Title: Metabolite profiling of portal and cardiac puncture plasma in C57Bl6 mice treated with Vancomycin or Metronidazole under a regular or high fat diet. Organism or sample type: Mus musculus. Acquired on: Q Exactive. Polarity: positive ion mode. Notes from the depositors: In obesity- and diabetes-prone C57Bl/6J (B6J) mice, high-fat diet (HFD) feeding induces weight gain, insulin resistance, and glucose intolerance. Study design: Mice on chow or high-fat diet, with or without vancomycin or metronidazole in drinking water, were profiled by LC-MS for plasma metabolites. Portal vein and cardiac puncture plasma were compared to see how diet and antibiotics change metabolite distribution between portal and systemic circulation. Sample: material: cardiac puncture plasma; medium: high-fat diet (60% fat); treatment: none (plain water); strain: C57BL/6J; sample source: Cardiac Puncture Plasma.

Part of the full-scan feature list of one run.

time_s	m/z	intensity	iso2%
292	79.021	2.3e9	-
293	159.027	2.1e7	-
293	80.020	1.9e7	-
293	137.045	2.3e8	-
294	137.045	2.5e8	-
294	138.042	3.7e6	-
295	273.082	2.7e6	-
296	137.045	2.6e8	-
296	162.075	2.7e6	-
297	198.096	2.5e7	-
297	180.085	1.0e7	-
297	79.021	1.0e9	-
297	81.016	4.8e7	-
298	203.051	4.2e7	1
298	79.021	8.1e8	-
298	81.016	4.0e7	-
299	269.086	1.7e7	-
300	153.065	2.8e7	-
300	79.021	5.9e8	-
300	81.016	3.0e7	-
301	627.529	1.8e7	-
302	79.021	4.4e8	-
304	79.021	4.4e8	-
305	79.021	3.2e8	-
305	268.102	3.2e7	1
305	603.530	2.9e6	14
306	81.016	1.3e7	-
307	79.021	2.5e8	-
309	81.016	1.1e7	-
309	79.021	2.2e8	-
313	257.072	6.0e6	-
314	79.021	1.4e8	-
315	79.021	1.4e8	-
316	79.021	1.3e8	-
318	81.016	6.2e6	-
318	79.021	1.2e8	-
319	79.021	1.1e8	4
320	81.016	5.8e6	-
321	79.021	1.0e8	-
323	79.021	9.1e7	-
325	79.021	8.4e7	-
326	244.077	3.0e6	-
328	81.016	3.8e6	-
330	776.551	6.1e6	-
330	79.021	6.2e7	-
331	752.551	3.9e6	-
331	748.520	6.4e6	-
331	136.061	3.8e6	-
333	778.567	4.3e6	-
333	136.061	7.9e6	-
334	79.021	5.2e7	-
334	326.375	2.2e7	3
334	768.546	6.0e6	12
334	766.529	2.7e6	-
335	764.515	6.9e6	-
335	754.567	3.3e6	14
335	750.536	2.7e6	-
336	740.516	2.9e6	-
336	360.359	6.0e6	-
337	298.344	6.7e6	2
337	79.021	4.8e7	-
338	79.021	4.7e7	-
339	744.547	7.3e6	14
339	332.328	2.9e7	3
341	79.021	4.4e7	-
342	79.021	4.6e7	-
342	79.021	4.5e7	-
342	304.297	6.3e6	2
343	494.209	9.5e6	3
344	79.021	4.4e7	-
346	79.021	4.0e7	-
346	368.422	2.8e6	4
348	74.096	3.1e6	-
348	130.158	2.7e6	-
349	130.158	2.9e6	-
349	79.021	4.0e7	-
351	79.021	3.9e7	-
353	79.021	3.5e7	-
354	79.021	3.4e7	-
354	74.096	3.8e6	-
354	130.158	3.7e6	-
356	130.158	3.5e6	-
357	214.251	1.9e7	1
358	309.055	4.1e6	9
359	79.021	3.0e7	-
360	487.175	3.8e6	-
361	244.091	8.7e6	-
361	112.050	7.5e6	1
361	74.096	4.1e6	-
361	217.153	3.9e6	-
362	266.073	5.3e6	1
363	387.081	1.1e8	8
363	130.158	9.4e7	-
363	131.161	7.7e6	-
364	302.212	3.5e6	5
365	79.021	2.5e7	-
365	74.096	3.8e6	-
365	203.138	1.0e7	-
365	131.162	4.2e6	-
366	74.096	4.2e6	-
